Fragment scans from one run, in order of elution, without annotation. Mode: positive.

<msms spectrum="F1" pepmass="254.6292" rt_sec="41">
<mz>84.0438 95.0807 98.0685 110.0702 111.0737 120.0820 122.0658 125.0697 126.0810 166.0620 167.1187 195.1126 196.1191 227.1172</mz>
<intensity>13 5 6 100 9 6 7 9 5 7 23 76 12 17</intensity>
</msms>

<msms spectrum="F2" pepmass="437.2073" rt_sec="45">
<mz>110.0708 136.0750 137.0768 156.0763 203.1024 204.1051 207.1122 437.2135</mz>
<intensity>36 63 4 64 100 8 22 24</intensity>
</msms>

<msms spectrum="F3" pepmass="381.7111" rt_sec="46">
<mz>84.0436 110.0711 119.0481 120.0793 129.0658 129.1010 130.0499 136.0756 156.0761 165.1020 215.1383 239.1504 240.1349 241.0809</mz>
<intensity>11 39 14 44 11 41 13 100 36 18 31 17 15 17</intensity>
</msms>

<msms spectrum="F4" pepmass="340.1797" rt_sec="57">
<mz>110.0709 130.0492 155.0930 186.0877 221.1042 227.1029 244.1294 248.1139 249.0992 266.1250 287.1256 288.1098 305.1363 323.1466</mz>
<intensity>100 14 47 11 13 11 15 16 40 62 14 48 49 45</intensity>
</msms>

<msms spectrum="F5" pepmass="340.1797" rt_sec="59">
<mz>110.0705 130.0497 147.0758 155.0924 221.1036 227.1032 244.1283 249.0987 260.1143 266.1238 287.1265 288.1096 305.1348 323.1461</mz>
<intensity>100 16 13 61 18 15 13 46 12 59 13 45 34 44</intensity>
</msms>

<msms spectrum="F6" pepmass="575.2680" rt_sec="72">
<mz>129.0658 133.0607 197.1287 198.0883 215.1389 216.0987 227.1018 244.0929 245.0950 356.1104 373.1357 374.1391 428.2164 486.2191</mz>
<intensity>12 31 11 13 21 15 11 100 13 17 52 13 10 9</intensity>
</msms>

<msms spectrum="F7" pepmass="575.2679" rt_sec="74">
<mz>129.0645 133.0600 197.1283 198.0884 215.1393 216.0976 217.1343 241.0827 244.0922 245.0940 331.1622 373.1345 374.1384 428.2135</mz>
<intensity>12 26 12 13 17 17 11 11 100 13 11 46 12 18</intensity>
</msms>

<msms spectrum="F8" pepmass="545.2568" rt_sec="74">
<mz>147.0755 175.0712 185.0923 199.1072 203.0676 203.0995 213.0881 215.1383 229.1163 230.1136 231.1136 244.1253</mz>
<intensity>5 6 5 9 8 6 13 14 4 100 9 9</intensity>
</msms>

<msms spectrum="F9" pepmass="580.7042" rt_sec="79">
<mz>130.0488 147.0768 185.0562 201.1226 202.1268 217.0836 227.0664 229.1192 245.0738 256.0924 262.1031 264.0998 282.1099 286.1364</mz>
<intensity>33 27 23 100 11 11 11 28 16 13 21 14 11 11</intensity>
</msms>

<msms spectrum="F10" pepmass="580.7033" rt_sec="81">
<mz>102.0541 130.0499 147.0759 183.1474 199.0712 201.1239 202.1261 227.0660 229.1181 240.1340 245.0788 254.1130 256.0909 262.1046</mz>
<intensity>9 17 19 8 13 100 13 8 14 9 14 10 12 17</intensity>
</msms>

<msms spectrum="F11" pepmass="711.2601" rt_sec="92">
<mz>139.0879 167.0808 199.1075 227.1015 296.1252 321.1559 344.1809 345.1815 349.1517 413.2021 414.2030 478.1923 595.2734 613.2795</mz>
<intensity>17 25 23 42 56 35 77 15 24 100 16 25 33 34</intensity>
</msms>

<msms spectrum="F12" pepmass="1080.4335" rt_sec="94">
<mz>433.1579 484.2041 492.1982 579.2322 672.2785 690.2955 697.2685 708.2659 801.3290 819.3326 852.3239 934.3653 1062.4451 1080.4331</mz>
<intensity>7 10 13 22 8 9 8 8 9 9 10 12 8 100</intensity>
</msms>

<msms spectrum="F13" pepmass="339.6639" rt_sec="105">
<mz>110.0709 130.0508 165.0760 189.0772 190.0601 193.0736 217.0722 218.0691 235.0819 236.0849 294.1178 304.1040 305.1038 322.1149</mz>
<intensity>11 6 6 10 30 6 20 5 100 12 12 51 9 24</intensity>
</msms>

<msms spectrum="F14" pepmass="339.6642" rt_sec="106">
<mz>110.0686 130.0479 155.0910 189.0782 190.0596 217.0707 218.0528 235.0820 236.0845 259.0843 294.1202 304.1028 305.1077 322.1138</mz>
<intensity>6 7 5 8 18 19 5 100 14 5 12 48 9 22</intensity>
</msms>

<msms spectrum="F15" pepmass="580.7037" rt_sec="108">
<mz>130.0499 147.0768 185.0547 199.0715 201.1218 227.0689 228.0983 229.1188 245.0764 256.0931 262.1036 343.1252 408.1505 484.2050</mz>
<intensity>34 27 21 11 100 12 26 9 19 21 22 10 8 17</intensity>
</msms>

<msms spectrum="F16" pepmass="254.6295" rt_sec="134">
<mz>83.0598 110.0712 111.0740 143.1160 209.1041 227.1133 228.1214</mz>
<intensity>7 100 11 5 9 13 8</intensity>
</msms>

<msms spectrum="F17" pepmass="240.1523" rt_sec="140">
<mz>83.0566 84.0432 86.0941 110.0711 111.0715 122.0726 141.0974 166.0585 178.1315 179.1359 190.1344 207.1312 234.1225 235.1229</mz>
<intensity>6 5 7 100 11 6 5 10 21 5 9 5 23 21</intensity>
</msms>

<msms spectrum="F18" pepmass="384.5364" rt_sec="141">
<mz>110.0702 155.0923 183.1490 207.1236 217.1174 229.1550 235.1177 237.1264 249.0985 259.1351 266.1252 286.1754 315.1531 363.1761</mz>
<intensity>100 61 30 20 26 17 36 20 31 48 82 21 16 39</intensity>
</msms>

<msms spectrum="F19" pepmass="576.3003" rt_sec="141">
<mz>110.0707 217.1184 229.1541 235.1189 249.0973 259.1362 266.1246 314.1701 315.1683 363.1763 419.7166 428.2125 500.2358 573.3115</mz>
<intensity>14 77 27 30 12 12 36 100 19 37 13 15 13 12</intensity>
</msms>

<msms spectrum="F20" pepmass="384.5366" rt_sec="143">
<mz>101.0706 110.0705 155.0922 183.1489 207.1230 217.1177 235.1185 237.1253 249.0983 259.1347 266.1242 267.1271 315.1520 363.1770</mz>
<intensity>13 100 51 12 20 18 34 16 27 31 72 10 14 33</intensity>
</msms>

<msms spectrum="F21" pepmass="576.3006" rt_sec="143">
<mz>110.0704 155.0921 217.1181 218.1219 235.1189 249.0980 259.1361 266.1243 314.1707 315.1711 363.1770 419.7186 500.2362 573.3132</mz>
<intensity>16 16 76 8 35 10 11 36 100 18 40 13 14 13</intensity>
</msms>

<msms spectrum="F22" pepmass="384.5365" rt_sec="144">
<mz>101.0702 110.0704 155.0922 183.1485 207.1242 217.1178 235.1187 237.1257 249.0979 259.1349 266.1248 315.1532 345.1667 363.1766</mz>
<intensity>16 100 51 12 21 19 32 16 26 32 71 13 10 32</intensity>
</msms>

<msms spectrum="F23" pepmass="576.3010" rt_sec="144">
<mz>110.0706 155.0923 217.1182 229.1542 235.1188 249.0980 259.1359 266.1246 314.1705 315.1700 363.1773 419.7182 500.2378 573.3123</mz>
<intensity>18 16 86 8 39 11 12 41 100 19 40 13 16 12</intensity>
</msms>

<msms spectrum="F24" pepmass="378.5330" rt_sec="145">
<mz>102.0497 110.0711 116.0722 129.1010 136.0752 147.0436 166.0834 201.1225 212.0641 233.1272 235.1411 240.1361 244.1671 256.1239</mz>
<intensity>17 45 12 16 100 14 12 20 12 45 25 11 38 12</intensity>
</msms>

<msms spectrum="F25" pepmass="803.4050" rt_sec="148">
<mz>215.1396 217.1180 266.1254 314.1711 315.1730 363.1779 419.7185 420.2212 468.2445 573.3163 576.3010 576.8035 577.3046 628.2953</mz>
<intensity>20 24 15 100 17 15 17 7 10 7 85 55 18 12</intensity>
</msms>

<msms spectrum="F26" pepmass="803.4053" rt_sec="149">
<mz>215.1381 217.1185 266.1248 314.1709 315.1703 363.1771 419.7189 420.2222 468.2473 573.3139 576.3022 576.8035 577.3020 628.2961</mz>
<intensity>18 29 16 100 15 13 14 7 9 9 66 43 12 12</intensity>
</msms>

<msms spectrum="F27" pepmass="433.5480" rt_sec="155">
<mz>110.0704 217.1182 221.1031 235.1187 266.1258 278.1428 285.1003 310.1417 332.6523 349.1613 363.1766 388.1671 388.6704 413.1591</mz>
<intensity>100 78 81 38 39 41 85 76 43 50 38 99 40 73</intensity>
</msms>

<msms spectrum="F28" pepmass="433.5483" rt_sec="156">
<mz>110.0717 207.1246 217.1169 221.1029 235.1199 278.1429 285.1021 310.1428 332.6538 349.1621 363.1779 388.1661 388.6681 413.1615</mz>
<intensity>67 27 63 67 29 32 68 62 46 40 40 100 33 58</intensity>
</msms>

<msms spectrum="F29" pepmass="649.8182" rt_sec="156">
<mz>215.1374 217.1175 235.1182 285.0996 302.1461 314.1695 315.1724 363.1754 388.1655 413.1563 493.2301 573.3012 647.2642 649.8162</mz>
<intensity>8 54 12 11 10 100 14 9 18 13 9 7 7 9</intensity>
</msms>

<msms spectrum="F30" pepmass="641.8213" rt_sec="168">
<mz>217.1182 235.1189 266.1243 269.1061 314.1704 315.1739 363.1769 380.1708 380.6719 397.1638 485.2401 573.3123 631.2786 641.8190</mz>
<intensity>60 18 9 28 100 16 20 19 8 21 9 8 7 7</intensity>
</msms>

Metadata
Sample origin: Staphylococcus aureus
Acquired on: impact
Time: 3.5 h
Method: positive polarity, MS2
Medium: CA-MHB
Strain: LAC
Study: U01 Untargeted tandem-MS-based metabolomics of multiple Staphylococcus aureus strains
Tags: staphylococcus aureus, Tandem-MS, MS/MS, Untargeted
